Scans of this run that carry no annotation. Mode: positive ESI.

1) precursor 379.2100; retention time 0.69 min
70.0658	75
72.0814	67
86.0959	61
91.0866	68
120.0808	161
129.1021	101
133.0608	86
139.0634	67
169.2080	70
219.1504	96
232.9280	92
297.0670	75
335.7333	65
379.2094	999

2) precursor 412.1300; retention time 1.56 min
79.0546	35
107.0492	202
111.0443	63
126.0220	999
135.0440	146
153.0549	165
232.0648	159
260.0581	183
278.0688	294
296.0795	497
297.0835	79
321.0868	30
367.0945	33
394.1158	51

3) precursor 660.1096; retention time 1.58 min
55.9357	36
231.1981	43
238.0386	60
264.0177	864
265.0229	77
279.1344	48
282.0285	788
300.0421	50
321.7796	52
453.0611	999
454.0656	251

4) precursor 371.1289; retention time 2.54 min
148.0758	127
166.0864	999
167.0898	102
228.0334	24
255.0535	27
273.0641	27
273.1596	46
291.1699	106
292.1735	23

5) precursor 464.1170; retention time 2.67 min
86.0967	73
110.0715	21
236.0598	68
254.0710	115
341.1158	149
359.1281	999
360.1315	184
377.1386	301
378.1410	72
383.1720	37
441.1001	70

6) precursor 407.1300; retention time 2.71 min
86.0967	36
146.0578	179
184.0739	28
202.0839	999
203.0879	88
281.1620	46
325.1521	595
326.1549	135

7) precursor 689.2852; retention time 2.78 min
86.0966	53
180.1024	30
271.1436	32
285.1593	45
343.1657	485
344.1730	999
345.1766	170
440.2188	52
466.2322	37
469.2579	66
565.3008	57
591.3187	62
689.2870	117

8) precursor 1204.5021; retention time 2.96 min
126.0220	348
208.0635	235
227.1433	163
253.1579	93
317.2266	149
335.2364	665
336.2396	179
460.2526	539
461.2582	183
478.2619	999
479.2653	132
496.2730	155
514.2833	429
531.3063	263

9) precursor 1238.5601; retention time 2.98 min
126.0217	105
208.0639	89
317.2272	76
335.2365	715
336.2419	116
407.8534	72
452.2754	78
460.2491	517
478.2636	999
479.2670	84
496.2704	124
514.2823	311
531.3093	365
769.4226	68

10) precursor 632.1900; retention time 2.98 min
126.0219	37
148.0041	125
393.2406	79
411.2511	92
516.2044	30
518.2505	56
534.2195	999
535.2231	338
536.2648	173
552.2307	127
553.2331	54

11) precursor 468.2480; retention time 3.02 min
81.0700	26
99.0805	37
107.0856	21
110.0714	77
156.0769	116
271.1445	21
285.1593	136
343.1652	193
344.1732	999
345.1764	216
468.2489	252

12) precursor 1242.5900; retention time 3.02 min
126.0223	198
159.1165	41
199.1481	37
208.0642	91
209.1320	80
227.1431	92
319.2429	164
337.2524	455
338.2564	107
462.2669	999
463.2707	247
480.2750	211
498.2901	139
533.3222	33

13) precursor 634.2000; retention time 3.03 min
126.0219	43
148.0039	332
337.2521	58
395.2555	154
462.2677	81
463.2717	48
484.2481	91
500.2151	65
502.2603	96
518.2258	83
520.2698	248
536.2352	999
537.2390	322
538.2798	50

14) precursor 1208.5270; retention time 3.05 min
126.0219	285
208.0638	110
209.1325	115
213.1638	54
227.1433	128
227.1784	57
319.2416	230
337.2522	479
338.2555	91
462.2672	999
463.2704	240
480.2775	285
498.2884	224
516.2980	65

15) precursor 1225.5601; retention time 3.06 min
126.0220	304
208.0642	89
209.1329	114
227.1434	128
319.2419	220
337.2521	471
338.2563	101
462.2675	999
463.2702	248
480.2777	280
481.2801	61
498.2863	178
516.3008	70
533.3245	57

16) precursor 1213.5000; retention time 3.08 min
126.0220	201
148.0039	999
337.2527	264
338.2560	145
395.2553	402
462.2662	265
463.2702	235
464.2697	177
484.2482	273
502.2581	286
520.2715	713
521.2765	144
538.2825	329
539.2797	62

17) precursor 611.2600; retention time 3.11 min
126.0220	522
208.0639	330
227.1435	135
253.1582	150
317.2261	224
335.2367	866
336.2402	255
353.2471	182
460.2518	552
461.2543	163
478.2624	999
479.2651	332
496.2732	187
514.2828	317

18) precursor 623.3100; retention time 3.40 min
72.0812	21
115.0867	22
126.0912	28
137.0597	665
138.0625	27
145.0282	117
164.0709	61
166.0855	28
177.0547	999
178.0578	96
181.0860	33
182.0810	22
301.1556	30
623.3141	24

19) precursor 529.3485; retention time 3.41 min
81.0703	85
95.0855	105
99.0809	69
107.0855	101
109.1012	105
121.1010	91
135.1165	72
147.1173	68
159.1172	90
161.1326	63
199.1471	87
213.1654	71
396.2892	56
529.3517	999

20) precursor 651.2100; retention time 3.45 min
95.0856	73
180.1023	94
265.1946	166
319.2404	80
375.2670	234
393.2792	71
500.2830	191
518.2034	246
518.2865	287
519.2944	93
536.2358	999
537.2375	303
554.3163	173
555.3189	75

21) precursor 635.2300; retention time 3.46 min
126.0220	142
148.0042	189
159.1172	47
265.1953	55
308.0672	50
319.2411	53
375.2677	120
502.2295	968
502.2959	80
503.2326	259
518.2955	101
520.2396	999
521.2426	390
536.2342	177

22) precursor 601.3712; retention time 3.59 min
126.0220	25
148.0040	999
299.1385	145
303.1351	29
361.2523	31
465.2881	64
466.2825	24
467.2873	33
486.2654	502
504.2769	225
601.3724	626

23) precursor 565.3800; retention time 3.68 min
64.0895	33
107.0855	48
126.0215	55
135.1170	53
147.9096	37
221.8228	36
242.8190	36
282.7992	40
408.0157	39
413.3068	40
431.3138	44
511.9926	37
547.3445	45
565.3728	999

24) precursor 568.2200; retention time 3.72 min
393.2095	303
411.2210	662
412.2251	189
429.2310	402
447.2411	377
448.2494	136
469.2910	641
470.2952	249
487.3028	999
488.3060	479
509.1880	163
527.1987	986
528.2028	350
545.2084	182

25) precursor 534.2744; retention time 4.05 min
126.0224	35
411.2204	51
429.2307	137
447.2416	377
448.2457	104
465.2528	999
466.2561	293
483.2632	128
493.2462	120
494.2506	37
511.2593	126
512.2615	21

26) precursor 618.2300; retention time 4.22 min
70.0656	84
140.0684	86
148.0042	999
148.0761	572
149.0792	56
166.0865	367
180.1031	53
301.1535	76
395.2554	290
396.2572	82
484.2555	92
502.2592	203
520.2686	244
521.2682	76

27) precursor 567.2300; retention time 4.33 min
59.0610	46
91.9258	50
107.0857	38
109.1011	41
126.0220	45
140.0681	700
159.1174	44
451.2525	57
469.2621	999
470.2672	392
487.2747	271
488.2815	65
520.7982	46
567.2277	201

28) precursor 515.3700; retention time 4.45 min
57.9660	33
91.9263	50
121.0849	39
126.0221	130
133.1017	47
150.0469	36
337.2544	43
399.3278	73
447.2418	203
465.2538	227
515.3745	999

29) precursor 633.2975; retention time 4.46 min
140.0682	377
224.0594	157
240.0549	84
329.1183	244
330.1207	67
331.1317	79
347.1279	999
348.1309	284
349.1441	544
365.1392	178
367.1550	183
454.2017	67
508.2112	245
633.2934	86

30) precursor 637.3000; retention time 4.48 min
59.8933	41
135.8450	44
188.2439	44
211.0585	53
224.0661	749
284.6987	57
301.1535	49
313.1528	336
335.1346	999
336.1380	67
347.1335	247
393.0556	50
637.3071	63

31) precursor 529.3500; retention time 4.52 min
61.0548	39
73.0460	36
74.0121	35
80.9484	40
81.0702	44
95.0857	82
135.1172	54
140.0683	103
175.1487	48
188.9460	43
236.0821	41
284.0388	49
447.2205	75
529.3526	999

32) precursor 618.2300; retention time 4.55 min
59.0497	870
115.0752	81
117.0911	232
126.0224	79
148.0040	999
175.1330	74
339.3137	55
384.1464	62
395.2574	110
484.2505	81
500.0722	57
502.2578	225
520.2695	221
521.2725	67

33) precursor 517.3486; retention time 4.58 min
95.0855	41
119.0856	47
121.1017	34
126.0220	70
133.1009	40
135.0804	37
148.0030	41
159.1161	38
185.1180	35
187.1489	38
293.2113	40
389.0280	43
464.2827	35
517.3433	999

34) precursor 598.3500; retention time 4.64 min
59.0497	80
126.0221	296
161.1328	41
162.0551	999
163.0581	85
190.0502	428
201.1638	102
208.0608	910
209.0639	77
215.1792	35
339.2708	58
464.2828	550
465.2869	218
466.2844	39

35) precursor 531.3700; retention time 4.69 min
80.9479	574
81.0701	671
123.1170	632
125.0959	543
126.0217	747
140.0684	999
275.2481	523
280.8556	491
292.2968	590
466.7816	671

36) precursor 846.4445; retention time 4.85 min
69.0340	38
107.0857	47
119.0857	999
120.0889	76
129.0546	28
135.0805	290
147.0654	25
281.1379	40
415.2117	138
416.2163	32

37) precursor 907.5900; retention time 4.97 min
81.0701	59
135.1168	28
147.1164	28
161.1325	25
175.1485	27
189.1637	30
195.1381	30
215.1794	66
221.1540	62
229.1945	52
339.2690	137
357.2789	999
358.2822	216
399.3248	31

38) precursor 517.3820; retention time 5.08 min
69.0704	27
87.0442	20
95.0858	24
107.0855	26
109.1011	34
119.0852	19
121.1014	31
126.0217	21
133.1008	21
146.9814	31
149.1327	22
155.0105	23
175.1480	20
517.3826	999

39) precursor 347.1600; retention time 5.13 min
69.0704	86
71.0859	68
80.9481	121
81.0701	123
90.9766	260
91.0542	105
95.0857	156
109.1012	80
121.1014	89
126.0220	72
165.0909	166
211.2045	83
347.1597	999

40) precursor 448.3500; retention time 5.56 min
95.0856	44
150.0676	192
151.0755	999
152.0802	90
153.0546	129
167.0704	48
177.0911	88
191.1067	334
205.1224	79
412.3334	133
413.3386	46
430.3441	559
431.3504	194
448.3545	60

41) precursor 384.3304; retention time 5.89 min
59.0496	9
74.0425	10
91.9245	16
91.9298	16
92.0526	118
115.9643	16
132.0478	13
161.9704	11
312.8668	11
338.3428	11
384.3295	999

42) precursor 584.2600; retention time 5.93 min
211.0866	32
227.1178	54
269.1037	28
271.1074	36
271.1435	32
286.1307	246
287.1342	43
297.1230	25
299.1384	999
300.1418	106
584.2626	43

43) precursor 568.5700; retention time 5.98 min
133.0864	30
182.9336	31
281.2943	402
282.2783	999
282.3057	38
283.2805	227
299.3050	292
300.3099	52
537.5344	188
538.5364	62

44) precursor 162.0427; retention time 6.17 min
110.0046	482
114.9798	265
116.9723	77
119.0099	352
119.0607	136
120.0558	65
121.0162	835
121.0771	121
122.0713	217
132.9906	468
135.0918	83
139.0268	935
157.9858	221
162.0430	999

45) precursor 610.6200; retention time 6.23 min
90.8899	59
281.2943	249
282.2774	999
299.3041	140
309.3258	434
310.3094	759
311.3133	128
327.3362	263
565.5646	298
566.5743	111

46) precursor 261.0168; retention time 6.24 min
107.0605	52
128.9847	35
148.0876	25
152.9848	135
159.8095	26
170.9951	190
176.0006	395
177.0032	40
194.0110	999
195.0149	114
201.0776	47
214.9847	25
219.9904	29
238.0006	370

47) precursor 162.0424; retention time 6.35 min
110.0047	941
114.9561	67
114.9801	429
115.9642	58
117.9795	57
119.0102	503
120.0558	60
121.0162	800
121.0762	77
122.0717	123
132.9907	674
139.0269	797
157.9860	288
162.0429	999

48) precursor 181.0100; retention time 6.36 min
57.9353	38
98.9612	83
114.9563	39
115.9641	23
116.9719	999
117.9797	22
125.9723	54
132.9667	21
139.0978	25
139.9879	807
140.9959	168
148.9618	61
164.0819	69
171.9778	40

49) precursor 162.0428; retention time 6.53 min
110.0047	999
114.9801	364
116.9723	56
119.0100	441
119.0604	57
120.0558	68
121.0163	574
122.0713	120
122.0836	65
132.9907	635
134.9859	125
139.0266	606
157.9861	310
162.0430	812

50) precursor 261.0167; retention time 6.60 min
107.0603	38
128.9846	40
151.0017	28
152.0008	25
152.9842	154
170.9952	248
176.0006	368
177.0042	29
178.9872	27
194.0111	999
195.0144	94
217.0274	25
219.9904	84
238.0009	321

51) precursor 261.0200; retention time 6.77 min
107.0605	26
152.9843	151
170.9952	189
176.0005	380
178.9878	23
194.0112	999
195.0151	107
201.0774	34
202.9851	24
214.9854	27
219.0885	27
219.9897	37
238.0009	319
244.1190	27

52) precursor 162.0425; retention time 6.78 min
110.0048	999
114.9566	105
114.9802	388
118.0151	89
119.0102	442
121.0163	547
121.0764	90
122.0715	150
122.0839	94
132.9907	574
133.9746	82
139.0268	505
157.9859	253
162.0433	595

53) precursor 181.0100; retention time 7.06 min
57.9353	35
98.9612	89
114.9563	36
116.9719	999
117.9796	29
125.9723	54
139.0978	27
139.9879	824
140.0818	35
140.9959	163
141.0659	31
148.9618	59
164.0820	75
171.9777	41

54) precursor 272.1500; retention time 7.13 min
125.0713	64
137.9780	31
148.0872	57
149.0713	64
183.8845	32
184.9154	33
190.0980	80
214.0989	37
230.1407	417
231.1228	386
231.1451	38
232.0690	271
267.8841	38
272.1501	999

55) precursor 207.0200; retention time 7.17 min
83.0606	159
115.9641	537
124.0870	237
125.0708	37
133.9747	171
148.0869	164
149.0710	149
150.0662	56
165.1136	999
165.9912	55
166.0975	247
166.1168	71
184.0015	77
190.0977	51

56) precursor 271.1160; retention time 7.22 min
64.9494	33
84.9223	38
85.9657	42
113.8701	40
149.0720	50
167.7906	48
202.1310	48
228.1234	47
230.1402	999
231.1236	368
265.1848	45
271.1141	852

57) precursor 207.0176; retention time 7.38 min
83.0606	155
115.9642	403
124.0870	260
125.0712	44
133.9747	106
148.0869	211
149.0710	113
150.0662	59
165.1137	999
166.0975	291
166.1189	73
167.0811	43
184.0019	59
190.0975	98

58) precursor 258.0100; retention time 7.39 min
80.9481	35
87.9771	999
90.9769	95
104.0083	888
105.0039	92
107.0602	36
124.0872	28
147.0145	179
148.0086	26
155.9650	21
190.0198	249

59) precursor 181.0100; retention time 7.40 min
57.9353	38
98.9613	74
116.9720	999
117.9811	41
125.9723	58
138.1026	73
139.0979	51
139.9879	877
140.0818	68
140.9958	179
141.0659	46
148.9619	59
164.0819	51
171.9779	41

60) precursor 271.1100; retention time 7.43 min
64.9778	39
135.0024	40
148.0869	42
149.0710	53
162.9978	129
184.8884	23
189.1145	30
213.1157	22
225.1100	40
230.0904	27
230.1401	999
231.1243	424

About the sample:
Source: Mus musculus
Mass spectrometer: Q Exactive
Study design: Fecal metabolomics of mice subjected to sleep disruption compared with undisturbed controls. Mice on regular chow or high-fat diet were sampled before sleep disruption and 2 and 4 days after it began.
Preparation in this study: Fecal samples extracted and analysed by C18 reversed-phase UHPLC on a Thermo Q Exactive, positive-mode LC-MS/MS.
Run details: strain: C57BL/6N; latitude and longitude as deposited: 42.06 N, 87.67 W; material: feces; treatment: sleep disruption; time: day 4 of sleep disruption; medium: high-fat diet; method: C18 RP UHPLC, Q Exactive, positive mode
Data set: ONR MouseStudy
Keywords: Sleep Disruption
Repository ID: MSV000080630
